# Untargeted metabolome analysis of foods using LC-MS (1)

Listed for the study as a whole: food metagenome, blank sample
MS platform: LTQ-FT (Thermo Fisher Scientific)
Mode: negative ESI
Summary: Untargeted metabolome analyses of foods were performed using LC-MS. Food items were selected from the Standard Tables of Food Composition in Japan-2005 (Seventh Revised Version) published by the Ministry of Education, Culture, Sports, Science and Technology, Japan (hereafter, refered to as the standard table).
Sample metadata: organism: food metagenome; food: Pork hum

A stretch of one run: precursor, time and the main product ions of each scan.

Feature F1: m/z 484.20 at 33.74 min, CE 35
466.23, 1000; 342.25, 100;
440.46, 63; 240.12, 62;
338.13, 53; 350.30, 35;
442.40, 27; 385.41, 22;
314.20, 21

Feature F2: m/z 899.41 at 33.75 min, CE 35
512.37, 1000; 881.43, 917;
882.41, 786; 494.32, 448;
855.43, 254; 513.35, 242;
592.29, 197; 495.35, 178;
883.48, 163; 865.39, 148

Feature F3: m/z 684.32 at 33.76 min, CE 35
666.49, 1000; 494.37, 398;
675.84, 389; 512.33, 124;
611.28, 101; 592.38, 75;
553.88, 62; 665.80, 60;
495.35, 60; 383.41, 44

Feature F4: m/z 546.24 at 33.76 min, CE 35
431.28, 1000; 502.30, 350;
387.28, 314; 528.21, 265;
386.27, 209; 430.39, 72;
356.29, 55; 357.26, 22;
458.33, 21

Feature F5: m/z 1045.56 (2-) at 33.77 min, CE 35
980.32, 1000; 931.80, 518;
1717.81, 373; 1718.87, 329;
913.25, 306; 810.40, 300;
1028.77, 206; 1262.64, 182;
904.74, 173; 1966.95, 133

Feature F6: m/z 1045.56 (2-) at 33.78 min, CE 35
1980.84, 1000; 980.08, 863;
1717.81, 713; 931.59, 563;
810.40, 559; 1028.32, 538;
1718.98, 434; 1262.71, 341;
980.69, 314; 913.07, 305

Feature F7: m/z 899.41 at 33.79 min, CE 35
881.41, 1000; 512.33, 812;
494.34, 444; 882.44, 315;
855.45, 276; 592.41, 241;
865.38, 95; 837.44, 94;
383.38, 93; 785.53, 88

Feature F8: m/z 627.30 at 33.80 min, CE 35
609.32, 1000; 494.36, 707;
592.34, 341; 512.42, 211;
495.40, 170; 383.36, 106;
610.47, 74; 612.10, 44

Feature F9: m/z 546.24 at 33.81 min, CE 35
431.27, 1000; 387.33, 375;
502.38, 323; 528.33, 228;
386.23, 175; 356.25, 72;
430.14, 44; 501.66, 28

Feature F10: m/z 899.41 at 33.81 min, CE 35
512.31, 1000; 882.41, 939;
881.38, 936; 494.35, 512;
513.45, 383; 855.45, 290;
495.36, 275; 592.23, 248;
883.53, 216; 865.43, 204

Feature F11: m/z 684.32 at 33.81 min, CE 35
666.47, 1000; 675.89, 425;
494.37, 277; 611.38, 165;
512.40, 110; 592.31, 104;
495.33, 64; 553.84, 62;
602.78, 49; 620.29, 46

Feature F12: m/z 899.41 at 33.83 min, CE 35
512.41, 1000; 881.37, 949;
494.34, 501; 882.46, 311;
855.46, 301; 592.41, 232;
865.38, 156; 383.31, 134;
837.31, 116; 495.37, 70

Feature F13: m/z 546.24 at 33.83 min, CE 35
431.23, 1000; 502.29, 326;
387.25, 326; 528.22, 225;
386.22, 208; 356.37, 76;
430.26, 46; 357.37, 21;
516.45, 20

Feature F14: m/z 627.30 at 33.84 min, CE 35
609.31, 1000; 494.37, 733;
592.31, 353; 512.31, 223;
495.38, 162; 383.32, 139;
610.31, 92; 612.03, 41

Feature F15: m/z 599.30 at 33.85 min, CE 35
555.35, 1000; 537.30, 351;
520.36, 56; 581.26, 24

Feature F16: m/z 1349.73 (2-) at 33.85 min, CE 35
1327.21, 1000; 1318.22, 995;
1296.23, 371; 1305.08, 233;
1309.35, 177; 1331.24, 147;
1287.25, 111; 1305.75, 64;
1274.06, 58; 1319.22, 34

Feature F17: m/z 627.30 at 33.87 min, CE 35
609.30, 1000; 494.34, 750;
592.31, 328; 512.40, 243;
495.29, 192; 383.40, 125;
610.34, 64; 612.06, 28;
423.35, 21

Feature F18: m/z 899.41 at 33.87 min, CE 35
881.38, 1000; 512.34, 750;
494.35, 414; 882.38, 330;
592.36, 228; 855.52, 206;
880.51, 139; 865.33, 119;
864.35, 107; 837.49, 90

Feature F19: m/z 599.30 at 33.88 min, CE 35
555.34, 1000; 537.31, 362;
520.45, 67; 581.22, 29;
484.39, 21

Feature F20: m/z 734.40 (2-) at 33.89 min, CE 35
725.58, 1000; 716.73, 621;
710.68, 531; 719.52, 505;
720.13, 240; 713.49, 198;
1091.62, 185; 697.23, 116;
329.23, 101; 1092.62, 90

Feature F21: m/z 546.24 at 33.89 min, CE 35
431.19, 1000; 387.27, 302;
502.27, 271; 528.29, 206;
432.25, 202; 386.27, 143;
503.32, 81; 388.25, 77;
529.30, 55; 356.30, 46

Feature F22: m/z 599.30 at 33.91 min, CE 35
555.39, 1000; 537.34, 326;
520.42, 67; 581.38, 29

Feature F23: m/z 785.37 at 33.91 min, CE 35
767.36, 1000; 494.37, 731;
512.34, 548; 592.30, 347;
383.39, 91; 495.37, 83;
766.74, 64; 741.42, 63;
610.31, 42; 723.49, 35

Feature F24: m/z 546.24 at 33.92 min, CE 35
431.24, 1000; 387.29, 313;
502.29, 283; 528.28, 236;
432.35, 229; 386.32, 145;
503.32, 81; 388.40, 74;
529.24, 73; 356.33, 70

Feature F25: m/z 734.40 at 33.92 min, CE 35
725.59, 1000; 710.70, 628;
719.61, 561; 717.14, 399;
716.37, 367; 713.67, 242;
704.62, 142; 697.03, 104;
329.23, 102; 688.15, 72

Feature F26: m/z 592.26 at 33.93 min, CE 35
477.31, 1000; 575.36, 70;
505.28, 49; 574.39, 43;
447.37, 33; 573.33, 27;
487.23, 25; 390.34, 25;
369.24, 21

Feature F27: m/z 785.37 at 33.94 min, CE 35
767.37, 1000; 494.38, 817;
512.46, 506; 592.26, 288;
495.41, 109; 383.42, 71;
741.39, 38; 762.96, 30;
723.52, 24; 610.44, 24

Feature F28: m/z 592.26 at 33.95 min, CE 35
477.29, 1000; 575.30, 73;
574.34, 61; 447.38, 31;
573.42, 23; 505.35, 23;
487.25, 21

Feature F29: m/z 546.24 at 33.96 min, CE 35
431.26, 1000; 387.27, 334;
502.32, 307; 528.26, 259;
432.28, 228; 386.19, 177;
503.32, 112; 388.32, 83;
529.27, 68; 356.28, 62

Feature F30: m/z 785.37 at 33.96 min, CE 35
767.39, 1000; 768.37, 958;
494.36, 778; 512.38, 717;
495.38, 455; 592.31, 350;
513.43, 274; 593.35, 254;
383.38, 116; 496.39, 56
